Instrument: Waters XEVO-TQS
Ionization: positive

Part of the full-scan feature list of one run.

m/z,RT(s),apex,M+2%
218.658,344,1.3e8,-
218.722,344,1.3e8,-
218.786,344,1.3e8,-
218.850,344,1.3e8,-
218.914,344,1.3e8,-
218.978,344,1.3e8,-
219.042,344,1.3e8,-
219.106,344,1.3e8,-
219.170,344,1.3e8,-
219.234,344,1.3e8,-
219.298,344,1.3e8,-
219.362,344,1.3e8,-
219.426,344,1.3e8,-
219.490,344,1.3e8,-
219.554,344,1.3e8,-
219.619,344,1.3e8,-
219.683,344,1.3e8,-
219.747,344,1.3e8,-
219.811,344,1.2e8,-
220.067,344,1.1e8,-
220.003,344,1.1e8,-
220.195,344,1.1e8,-
220.323,344,1.1e8,-
220.131,344,1.0e8,-
220.387,344,1.0e8,-
219.939,344,1.0e8,-
220.259,344,1.0e8,-
219.875,344,1.0e8,-
220.451,344,1.0e8,-
218.594,344,9.6e7,-
220.515,344,9.2e7,-
145.208,362,1.2e8,-
144.632,362,1.2e8,-
147.130,366,9.0e7,-
144.504,368,1.1e8,-
145.016,374,1.3e8,-
788.345,378,1.3e8,-
788.281,378,1.3e8,-
744.364,378,1.3e8,-
832.518,378,1.3e8,-
744.172,378,1.3e8,-
788.473,378,1.3e8,-
744.300,378,1.3e8,-
788.409,378,1.3e8,-
832.390,378,1.3e8,-
832.326,378,1.3e8,-
744.429,378,1.3e8,-
788.153,378,1.3e8,-
832.198,378,1.3e8,-
788.217,378,1.3e8,-
744.557,378,1.3e8,-
788.537,378,1.3e8,-
832.262,378,1.3e8,-
744.236,378,1.3e8,-
744.108,378,1.3e8,-
788.089,378,1.3e8,-
832.454,378,1.3e8,-
744.493,378,1.3e8,-
788.601,378,1.3e8,-
788.025,378,1.3e8,-
744.044,378,1.3e8,-
832.069,378,1.3e8,-
469.330,378,1.3e8,-
469.395,378,1.3e8,-
832.646,378,1.2e8,-
832.134,378,1.2e8,-
469.459,378,1.2e8,-
700.319,378,1.2e8,-
832.582,378,1.2e8,-
744.621,378,1.2e8,-
469.587,378,1.2e8,-
787.961,378,1.2e8,-
743.980,378,1.2e8,-
469.523,378,1.2e8,-
469.266,378,1.2e8,-
469.202,378,1.2e8,-
788.665,378,1.2e8,-
743.916,378,1.2e8,-
491.419,378,1.1e8,-
656.146,378,1.1e8,-
832.005,378,1.1e8,-
744.685,378,1.1e8,-
513.315,378,1.1e8,-
491.291,378,1.1e8,-
656.402,378,1.1e8,-
700.191,378,1.1e8,-
656.338,378,1.1e8,-
788.921,378,1.1e8,-
656.274,378,1.1e8,-
700.255,378,1.1e8,-
700.127,378,1.1e8,-
700.384,378,1.1e8,-
513.379,378,1.1e8,-
469.651,378,1.1e8,-
656.210,378,1.1e8,-
447.306,378,1.1e8,-
789.113,378,1.0e8,-
656.082,378,1.0e8,-
700.063,378,1.0e8,-
469.715,378,1.0e8,-
491.547,378,1.0e8,-
491.483,378,1.0e8,-
491.611,378,1.0e8,-
491.675,378,1.0e8,-
700.448,378,1.0e8,-
513.443,378,1.0e8,-
787.897,378,1.0e8,-
447.370,378,1.0e8,-
469.138,378,1.0e8,-
788.985,378,1.0e8,-
656.466,378,1.0e8,-
700.512,378,1.0e8,-
447.434,378,1.0e8,-
788.729,378,9.9e7,-
491.227,378,9.9e7,-
789.049,378,9.8e7,-
513.251,378,9.7e7,-
832.710,378,9.7e7,-
789.177,378,9.6e7,-
831.941,378,9.6e7,-
833.094,378,9.6e7,-
744.749,378,9.6e7,-
789.241,378,9.6e7,-
513.507,378,9.5e7,-
699.999,378,9.5e7,-
788.857,378,9.5e7,-
491.355,378,9.5e7,-
789.305,378,9.5e7,-
832.774,378,9.4e7,-
832.838,378,9.4e7,-
447.242,378,9.3e7,-
447.562,378,9.3e7,-
745.005,378,9.3e7,-
447.498,378,9.3e7,-
833.030,378,9.3e7,-
788.793,378,9.2e7,-
700.576,378,9.1e7,-
491.163,378,9.1e7,-
832.902,378,9.1e7,-
656.018,378,9.1e7,-
513.571,378,9.1e7,-
469.843,378,9.0e7,-
469.074,378,9.0e7,-
744.941,378,9.0e7,-
833.222,378,8.9e7,-
744.877,378,8.9e7,-
656.530,378,8.9e7,-
144.888,382,1.3e8,-
144.952,382,1.3e8,-
145.080,382,1.3e8,-
144.824,382,1.3e8,-
144.760,382,1.3e8,-
145.400,384,9.1e7,-
144.696,386,1.2e8,-
145.336,386,1.2e8,-
144.568,386,1.1e8,-
146.873,386,9.1e7,-
147.065,388,8.8e7,-
145.144,391,1.3e8,-
145.272,391,1.2e8,-
358.630,397,1.3e8,-
360.486,397,1.3e8,-
360.550,397,1.3e8,-
360.615,397,1.3e8,-
360.679,397,1.3e8,-
361.255,397,1.3e8,-
361.191,397,1.3e8,-
361.127,397,1.3e8,-
361.063,397,1.3e8,-
360.999,397,1.3e8,-
360.935,397,1.3e8,-
360.871,397,1.3e8,-
360.807,397,1.3e8,-
360.743,397,1.3e8,-
359.462,397,1.3e8,-
359.398,397,1.3e8,-
359.334,397,1.3e8,-
359.270,397,1.3e8,-
359.206,397,1.3e8,-
359.142,397,1.3e8,-
359.078,397,1.3e8,-
359.014,397,1.3e8,-
358.950,397,1.3e8,-
358.886,397,1.3e8,-
358.822,397,1.3e8,-
358.758,397,1.3e8,-
358.694,397,1.3e8,-
358.502,397,1.3e8,-
358.566,397,1.3e8,-
115.622,397,1.3e8,-
116.327,397,1.3e8,-
115.558,397,1.2e8,-
116.391,397,1.0e8,-
654.738,399,1.3e8,-
654.802,399,1.3e8,-
654.866,399,1.3e8,-
654.930,399,1.3e8,-
654.994,399,1.3e8,-
655.058,399,1.3e8,-
655.122,399,1.3e8,-
655.186,399,1.3e8,-
655.250,399,1.3e8,-
656.530,399,1.3e8,-
657.170,399,1.3e8,-
657.106,399,1.3e8,-
657.042,399,1.3e8,-
656.978,399,1.3e8,-
656.914,399,1.3e8,-
656.850,399,1.3e8,-
656.786,399,1.3e8,-
656.722,399,1.3e8,-
656.658,399,1.3e8,-
656.594,399,1.3e8,-
654.674,399,1.3e8,-
654.610,399,1.3e8,-
654.545,399,1.3e8,-
360.422,399,1.3e8,-
361.383,399,1.3e8,-
361.319,399,1.3e8,-
359.526,399,1.3e8,-
361.447,399,1.3e8,-
358.438,399,1.3e8,-
116.263,399,1.3e8,-
116.199,399,1.3e8,-
116.135,399,1.3e8,-
116.070,399,1.3e8,-
115.878,399,1.3e8,-
115.814,399,1.3e8,-
115.750,399,1.3e8,-
116.006,399,1.3e8,-
115.942,399,1.3e8,-
115.686,399,1.3e8,-
655.314,399,1.3e8,-
657.234,399,1.3e8,-
654.481,399,1.3e8,-
656.466,399,1.3e8,-
655.378,399,1.3e8,-
657.298,399,1.3e8,-
655.442,399,1.2e8,-
657.362,399,1.2e8,-
657.426,399,1.2e8,-
655.570,399,1.2e8,-
656.402,399,1.2e8,-
657.554,399,1.1e8,-
654.418,399,1.0e8,-
657.490,399,1.0e8,-
655.826,399,9.4e7,-
657.618,399,9.3e7,-
655.762,399,9.2e7,-
361.511,401,1.3e8,-
655.506,401,1.2e8,-
655.634,401,1.1e8,-
655.698,401,9.7e7,-
359.590,405,1.3e8,-
359.590,413,1.3e8,-
361.447,413,1.3e8,-
360.486,417,1.3e8,-
521.574,419,1.3e8,-
521.510,419,1.3e8,-
521.445,419,1.3e8,-
521.381,419,1.3e8,-
521.318,419,1.3e8,-
543.533,419,1.3e8,-
521.253,419,1.3e8,-
499.486,419,1.3e8,-
499.422,419,1.3e8,-
499.358,419,1.3e8,-
358.438,419,1.3e8,-
521.702,419,1.3e8,-
521.766,419,1.3e8,-
521.638,419,1.3e8,-
499.550,419,1.3e8,-
543.469,419,1.3e8,-
499.294,419,1.3e8,-
499.614,419,1.3e8,-
521.830,419,1.3e8,-
499.230,419,1.3e8,-
543.405,419,1.3e8,-
499.678,419,1.3e8,-
543.341,419,1.3e8,-
543.661,419,1.3e8,-
521.894,419,1.3e8,-
521.189,419,1.3e8,-
543.597,419,1.3e8,-
521.125,419,1.3e8,-
543.277,419,1.2e8,-
543.213,419,1.2e8,-
543.725,419,1.2e8,-
499.166,419,1.2e8,-
565.365,419,1.2e8,-
565.493,419,1.2e8,-
565.557,419,1.2e8,-
520.997,419,1.2e8,-
565.621,419,1.2e8,-
565.429,419,1.1e8,-
565.301,419,1.1e8,-
521.061,419,1.1e8,-
499.101,419,1.1e8,-
499.742,419,1.1e8,-
543.853,419,1.1e8,-
499.806,419,1.1e8,-
543.789,419,1.1e8,-
521.958,419,1.1e8,-
499.870,419,1.1e8,-
543.917,419,1.1e8,-
543.149,419,1.1e8,-
565.685,419,1.0e8,-
477.462,419,1.0e8,-
477.205,419,1.0e8,-
565.749,419,1.0e8,-
520.869,419,1.0e8,-
543.021,419,1.0e8,-
520.933,419,1.0e8,-
543.085,419,1.0e8,-
477.397,419,9.9e7,-
542.957,419,9.8e7,-
499.037,419,9.6e7,-
565.237,419,9.6e7,-
543.981,419,9.6e7,-
477.590,419,9.6e7,-
477.526,419,9.5e7,-
522.022,419,9.4e7,-
498.973,419,9.1e7,-
565.173,419,9.1e7,-
498.909,419,9.0e7,-
477.333,419,9.0e7,-
477.269,419,9.0e7,-
499.934,419,8.9e7,-
671.959,421,1.3e8,-
671.895,421,1.3e8,-
671.831,421,1.3e8,-
672.023,421,1.3e8,-
716.644,421,1.3e8,-
716.708,421,1.3e8,-
716.772,421,1.3e8,-
716.836,421,1.3e8,-
716.900,421,1.3e8,-
716.964,421,1.3e8,-
717.028,421,1.3e8,-
717.093,421,1.3e8,-
717.156,421,1.3e8,-
717.220,421,1.3e8,-
717.285,421,1.3e8,-
717.349,421,1.3e8,-
717.413,421,1.3e8,-
717.477,421,1.3e8,-
717.541,421,1.3e8,-
716.580,421,1.3e8,-
673.111,421,1.3e8,-
672.983,421,1.3e8,-
672.919,421,1.3e8,-
672.791,421,1.3e8,-
672.663,421,1.3e8,-
672.599,421,1.3e8,-
672.535,421,1.3e8,-
672.471,421,1.3e8,-
672.343,421,1.3e8,-
672.279,421,1.3e8,-
672.215,421,1.3e8,-
716.196,421,1.3e8,-
715.940,421,1.3e8,-
715.876,421,1.3e8,-
716.516,421,1.3e8,-
805.694,421,1.3e8,-
805.566,421,1.3e8,-
805.502,421,1.3e8,-
803.902,421,1.3e8,-
803.966,421,1.3e8,-
804.030,421,1.3e8,-
804.094,421,1.3e8,-
804.222,421,1.3e8,-
804.414,421,1.3e8,-
804.606,421,1.3e8,-
804.670,421,1.3e8,-
804.734,421,1.3e8,-
804.798,421,1.3e8,-
804.862,421,1.3e8,-
804.926,421,1.3e8,-
804.990,421,1.3e8,-
805.054,421,1.3e8,-
805.118,421,1.3e8,-
805.182,421,1.3e8,-
805.246,421,1.3e8,-
805.310,421,1.3e8,-
805.374,421,1.3e8,-
805.438,421,1.3e8,-
804.478,421,1.3e8,-
848.394,421,1.3e8,-
848.458,421,1.3e8,-
848.522,421,1.3e8,-
848.586,421,1.3e8,-
848.650,421,1.3e8,-
848.714,421,1.3e8,-
848.778,421,1.3e8,-
848.842,421,1.3e8,-
848.970,421,1.3e8,-
849.034,421,1.3e8,-
849.098,421,1.3e8,-
849.162,421,1.3e8,-
849.226,421,1.3e8,-
